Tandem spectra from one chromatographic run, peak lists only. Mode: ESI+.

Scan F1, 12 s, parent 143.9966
big peaks, > 50 %	84.9597, 122.0191
mid-size peaks, 10–50 %	97.0075, 102.9703, 120.0235
small peaks, ≤ 10 %	56.9651, 120.9812, 121.9658

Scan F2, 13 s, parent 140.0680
big peaks, > 50 %	74.0966, 100.0243, 116.9656, 140.0681
mid-size peaks, 10–50 %	80.9452, 82.0138, 118.0348
small peaks, ≤ 10 %	58.9983, 67.9353, 98.9555, 114.0888, 117.9661, 117.9905, 123.0403, 136.0007

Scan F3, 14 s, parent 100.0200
big peaks, > 50 %	58.9981, 77.0084, 82.0138
small peaks, ≤ 10 %	59.9989, 78.0092, 83.0143, 95.0188

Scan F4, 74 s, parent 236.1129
big peaks, > 50 %	56.9806, 66.0681, 137.1074, 208.0606

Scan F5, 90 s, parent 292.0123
big peaks, > 50 %	282.0282
mid-size peaks, 10–50 %	188.0705, 220.0286, 238.0384, 264.0172
small peaks, ≤ 10 %	108.8619, 119.1516, 177.7922, 236.0228, 282.0515

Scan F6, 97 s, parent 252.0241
big peaks, > 50 %	252.0239
mid-size peaks, 10–50 %	207.0768, 233.0918
small peaks, ≤ 10 %	221.0932

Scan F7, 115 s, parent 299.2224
big peaks, > 50 %	299.2233
small peaks, ≤ 10 %	51.0615, 58.9997, 74.1028, 83.0604, 118.0216, 122.0706, 185.9875, 234.7485, 296.2148

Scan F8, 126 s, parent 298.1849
big peaks, > 50 %	298.1840
mid-size peaks, 10–50 %	97.0761, 197.1281
small peaks, ≤ 10 %	61.9521, 77.0199, 101.0595, 198.1302

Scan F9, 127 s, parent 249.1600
big peaks, > 50 %	249.1597
small peaks, ≤ 10 %	61.9849, 68.9831, 70.0658, 77.9604, 84.9291, 84.9597, 135.0441, 136.0622, 192.9116, 210.9222

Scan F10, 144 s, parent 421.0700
big peaks, > 50 %	248.0226, 266.0331
mid-size peaks, 10–50 %	222.0439, 421.0693
small peaks, ≤ 10 %	84.0807, 110.0710, 202.0181, 204.0326, 220.0287, 230.0126, 240.0547, 249.0268, 267.0370

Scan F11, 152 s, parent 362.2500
big peaks, > 50 %	362.2537
mid-size peaks, 10–50 %	70.0655, 84.0809
small peaks, ≤ 10 %	57.9385, 65.0959, 72.0717, 128.8604, 142.0862, 162.0024

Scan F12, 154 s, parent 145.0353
big peaks, > 50 %	122.0192
mid-size peaks, 10–50 %	84.9598
small peaks, ≤ 10 %	78.9972, 97.0075, 102.9701, 104.0085, 117.0699, 121.9661, 128.0491

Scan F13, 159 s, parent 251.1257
big peaks, > 50 %	251.1254
small peaks, ≤ 10 %	70.0654, 72.0813, 81.0704, 84.0810, 86.0966, 91.0544, 102.0717, 121.0648, 169.1011, 177.0546, 191.1073, 233.1183

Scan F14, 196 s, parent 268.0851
big peaks, > 50 %	227.0591, 245.0693
mid-size peaks, 10–50 %	263.0798
small peaks, ≤ 10 %	69.0702, 81.0702, 84.0808, 107.0489, 123.0801, 169.1001, 171.0329, 173.0957, 189.0436, 204.1749, 209.0487, 211.1114, 225.1275, 246.0737, 250.1441

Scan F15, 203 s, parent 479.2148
big peaks, > 50 %	479.2119
mid-size peaks, 10–50 %	84.0809, 86.0966, 110.0715
small peaks, ≤ 10 %	69.0704, 70.0656, 82.0541, 125.0960, 136.0619, 155.8836, 158.2000, 387.1094

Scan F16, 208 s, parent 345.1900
big peaks, > 50 %	273.1668, 345.1879
small peaks, ≤ 10 %	67.0543, 84.0807, 95.0853, 107.0851, 109.1011, 116.9670, 133.1008, 151.9697, 173.0811, 204.0651, 273.8868, 274.1698, 327.0965

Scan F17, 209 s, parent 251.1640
big peaks, > 50 %	81.0335, 131.0855, 233.1530, 251.1619
mid-size peaks, 10–50 %	67.0546, 81.0699, 91.0541, 93.0698, 95.0490, 95.0855, 105.0695, 107.0853, 109.0647, 109.1012, 119.0853, 121.0646, 121.1010, 123.0806, 125.0959, 145.1008, 147.1167, 187.1482, 205.1582, 215.1427, 229.0750
small peaks, ≤ 10 %	135.0802, 159.1169, 171.1167

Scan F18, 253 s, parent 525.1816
big peaks, > 50 %	427.2151, 445.2256
mid-size peaks, 10–50 %	409.2039, 428.2192, 446.2304, 525.1869
small peaks, ≤ 10 %	77.0505, 84.0808, 106.1357, 110.0710, 134.0443, 145.1006, 175.2284, 315.2635, 337.8908, 398.3197, 407.1874, 408.3208, 415.6611, 463.2346, 481.2986

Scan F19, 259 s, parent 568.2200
big peaks, > 50 %	411.2211, 429.2302, 527.1976
mid-size peaks, 10–50 %	393.2093, 447.2412, 509.1904, 528.2005, 545.2073
small peaks, ≤ 10 %	70.9688, 81.0698, 173.9324, 412.2228, 430.2325, 465.2498

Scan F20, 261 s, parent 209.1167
big peaks, > 50 %	81.0701, 95.0854, 111.0439, 149.0594, 163.1115, 191.1065, 209.1154
mid-size peaks, 10–50 %	67.0546, 79.0546, 83.0495, 91.0544, 93.0699, 95.0493, 97.0649, 107.0854, 111.0805, 121.0651, 121.1015, 125.0595, 131.0856, 135.1173, 145.1013, 149.0960, 149.1327, 153.1274, 173.0969, 177.0550, 181.1226

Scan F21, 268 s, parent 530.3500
big peaks, > 50 %	530.3574
mid-size peaks, 10–50 %	156.0768, 236.1494
small peaks, ≤ 10 %	69.9313, 82.9114, 110.0711, 178.0714, 184.1324, 186.1972, 384.0581, 401.3169, 439.7432, 457.9475

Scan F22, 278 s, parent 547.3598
big peaks, > 50 %	547.3656
mid-size peaks, 10–50 %	147.0436
small peaks, ≤ 10 %	62.9903, 67.0547, 84.0810, 149.0959, 303.3708, 406.3047, 460.1028, 531.7766

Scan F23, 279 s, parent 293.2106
big peaks, > 50 %	151.1117, 293.2079
mid-size peaks, 10–50 %	55.0547, 67.0545, 71.0858, 79.0543, 81.0335, 81.0700, 83.0856, 91.0542, 93.0698, 95.0490, 95.0855, 99.0804, 105.0697, 107.0853, 109.1012, 119.0855, 121.1013, 133.1013, 137.0594, 145.1013, 149.0960, 159.1164, 163.1115, 168.1013, 177.1268, 275.2007

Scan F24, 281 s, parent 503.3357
big peaks, > 50 %	503.3326
mid-size peaks, 10–50 %	81.0700, 95.0854, 105.0697, 107.0851, 109.1012, 119.0852, 121.1009, 131.0853, 133.1007, 145.1008, 147.1167, 148.0030, 157.1010, 159.1169, 161.1324, 173.1323, 175.1479, 185.1326, 187.1475
small peaks, ≤ 10 %	69.0703, 123.0800, 135.1167, 149.1322, 199.1479, 217.1590, 219.1390, 485.3246

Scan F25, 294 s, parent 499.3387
big peaks, > 50 %	84.0810, 95.0854, 119.0851, 145.1009, 159.1174, 187.1481, 275.1995, 286.8025, 292.8067, 293.2112, 293.3338, 371.9550, 388.6602, 446.4573, 496.2280
mid-size peaks, 10–50 %	82.8751, 83.9265, 92.9064

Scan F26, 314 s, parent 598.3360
big peaks, > 50 %	162.0548, 208.0603
mid-size peaks, 10–50 %	190.0496
small peaks, ≤ 10 %	163.0580, 180.1020

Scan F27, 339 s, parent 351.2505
big peaks, > 50 %	351.2505
small peaks, ≤ 10 %	61.0325, 67.0548, 81.0700, 87.0936, 95.0858, 119.0853, 121.1016, 131.0862, 133.1019, 135.1172, 142.8496, 147.1170, 159.1179, 241.1962

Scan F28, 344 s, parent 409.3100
big peaks, > 50 %	81.0701, 95.0854, 107.0855, 109.1012, 119.0855, 121.1010, 133.1014, 147.1169, 149.1324, 159.1169, 161.1324, 173.1322, 357.2785
mid-size peaks, 10–50 %	93.0698, 105.0700, 135.1167, 145.1009, 157.1014, 177.1632, 187.1482, 189.1272, 189.1636, 199.1481, 201.1637, 203.1791, 213.1648, 215.1795, 391.2973

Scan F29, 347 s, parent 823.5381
big peaks, > 50 %	431.2464, 449.2571
mid-size peaks, 10–50 %	413.2358, 450.2601, 467.2672
small peaks, ≤ 10 %	395.2280, 414.2408, 422.6526, 430.2367, 432.2499, 447.2415, 448.2457, 595.4361

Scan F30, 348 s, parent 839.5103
big peaks, > 50 %	411.1977, 429.2086
mid-size peaks, 10–50 %	409.1843, 412.2016, 427.1908
small peaks, ≤ 10 %	203.9467, 217.1648, 410.1941, 428.2016, 429.2677, 430.2150, 445.1986, 446.2086, 447.2154, 452.2274, 471.2517

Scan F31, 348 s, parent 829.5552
big peaks, > 50 %	437.2649
mid-size peaks, 10–50 %	437.1959, 438.2673
small peaks, ≤ 10 %	119.8871, 186.8094, 435.2481, 436.2516, 438.2038, 611.0022, 803.2630

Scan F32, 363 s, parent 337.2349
big peaks, > 50 %	337.2347
mid-size peaks, 10–50 %	81.0700, 95.0854
small peaks, ≤ 10 %	67.0545, 69.0700, 83.0856, 93.0697, 107.0854, 109.1015, 123.0442

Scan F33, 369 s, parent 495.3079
big peaks, > 50 %	495.3070
mid-size peaks, 10–50 %	184.0731
small peaks, ≤ 10 %	86.0965, 104.1067, 155.0101, 451.3162

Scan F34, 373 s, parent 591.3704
big peaks, > 50 %	277.0885, 591.3712
mid-size peaks, 10–50 %	499.3243
small peaks, ≤ 10 %	95.0853, 261.2898, 277.1164, 278.0931, 324.3532, 476.2158, 500.3264, 517.5730, 526.3856

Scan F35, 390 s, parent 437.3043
big peaks, > 50 %	185.1322, 187.1474, 437.2981
mid-size peaks, 10–50 %	81.0704, 95.0855, 107.0859, 109.1013, 119.0855, 121.1010, 133.1017, 135.1173, 145.1009, 147.1166, 149.1332, 157.1021, 159.1167, 161.1326, 171.1171, 173.1322, 175.1486, 189.1641, 191.1435, 197.1335, 199.1478, 201.1643, 231.1366, 233.1534, 391.3000

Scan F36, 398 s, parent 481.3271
big peaks, > 50 %	481.3296
mid-size peaks, 10–50 %	397.2708
small peaks, ≤ 10 %	52.0040, 63.9786, 99.0946, 109.1012, 126.0217, 140.8668, 184.0724, 242.1026, 259.1271

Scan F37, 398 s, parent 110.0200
big peaks, > 50 %	87.0040
mid-size peaks, 10–50 %	67.0545, 77.9988
small peaks, ≤ 10 %	72.9373, 81.0699, 88.0041, 90.9477, 96.0092, 97.0093

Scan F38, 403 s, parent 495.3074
big peaks, > 50 %	495.3022
mid-size peaks, 10–50 %	222.9896, 455.3147
small peaks, ≤ 10 %	137.0058, 141.8744, 146.8156, 180.1701, 211.0921, 286.7384

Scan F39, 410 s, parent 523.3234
big peaks, > 50 %	523.3228
mid-size peaks, 10–50 %	184.0739
small peaks, ≤ 10 %	95.0858, 167.9777, 270.8352, 321.1380, 481.3300, 521.5339

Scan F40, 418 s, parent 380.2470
big peaks, > 50 %	321.2098, 339.2203
mid-size peaks, 10–50 %	357.2312
small peaks, ≤ 10 %	81.0695, 90.9468, 121.1013, 145.1009, 215.2486, 339.1801, 339.2606, 340.2251, 356.1981, 358.2321

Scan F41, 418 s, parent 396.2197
big peaks, > 50 %	337.1819
mid-size peaks, 10–50 %	112.9997, 169.0258, 335.1664, 338.1855, 355.1914
small peaks, ≤ 10 %	55.0547, 57.0341, 57.0705, 71.0858, 97.1011, 109.1015, 121.0647, 149.1341, 217.1553, 284.0849, 356.1954, 377.3759

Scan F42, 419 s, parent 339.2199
big peaks, > 50 %	321.2096, 339.2211
small peaks, ≤ 10 %	51.9248, 56.9652, 67.0545, 67.0669, 69.0702, 81.0699, 95.0854, 189.0056, 198.8463, 250.8858, 274.0872, 322.2129, 331.1685

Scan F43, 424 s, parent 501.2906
big peaks, > 50 %	501.2907
small peaks, ≤ 10 %	55.0388, 109.1013, 217.9056, 378.8502

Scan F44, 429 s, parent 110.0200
big peaks, > 50 %	87.0040
mid-size peaks, 10–50 %	77.9988
small peaks, ≤ 10 %	67.0545, 72.9373, 81.0699, 88.0041, 90.9475, 96.0091, 97.0094

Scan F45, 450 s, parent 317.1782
big peaks, > 50 %	317.1779
small peaks, ≤ 10 %	56.9652, 202.8940, 225.7989, 241.9351

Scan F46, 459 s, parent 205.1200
big peaks, > 50 %	113.9636
mid-size peaks, 10–50 %	131.9741, 205.1224
small peaks, ≤ 10 %	72.9373, 90.9479, 135.0806, 154.9900, 177.0912

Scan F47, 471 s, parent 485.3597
big peaks, > 50 %	485.3595
mid-size peaks, 10–50 %	349.2112
small peaks, ≤ 10 %	80.9480, 90.1004, 231.1750

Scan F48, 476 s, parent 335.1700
big peaks, > 50 %	335.1663
mid-size peaks, 10–50 %	333.1512
small peaks, ≤ 10 %	55.9407, 72.9375, 76.0103, 80.9477, 81.0699, 83.9386, 90.9474, 215.0525, 237.0566, 255.0688, 283.1145, 331.1362

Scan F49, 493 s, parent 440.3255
big peaks, > 50 %	440.3250
mid-size peaks, 10–50 %	158.0337
small peaks, ≤ 10 %	76.9948, 291.0869, 305.2796, 310.1917, 365.1992

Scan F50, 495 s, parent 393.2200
big peaks, > 50 %	329.1767
mid-size peaks, 10–50 %	307.1349, 309.1509, 311.1655, 327.1614, 347.1870
small peaks, ≤ 10 %	72.9376, 81.0700, 215.0366, 330.1806

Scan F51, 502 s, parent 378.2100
big peaks, > 50 %	335.1658, 337.1820, 355.1931
mid-size peaks, 10–50 %	353.1787, 356.1975
small peaks, ≤ 10 %	70.9584, 72.9375, 73.0289, 87.8791, 125.1553, 165.0367, 333.1518, 336.1727, 338.1856, 378.2118

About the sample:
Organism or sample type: Mus musculus
Mass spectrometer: Q Exactive
This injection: strain: C57BL/6N; material: stool; extract: methanol-water (1:1); method: C18 reverse phase, positive mode, Q Exactive; time: pre sleep deprivation; treatment: BBS (control); latitude and longitude as deposited: 42.06 N, 87.67 W; sleep: ad libitum
Data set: ONR Primary - Stool
Keywords: sleep, GNPS, ONR, Stool, Metabolomics
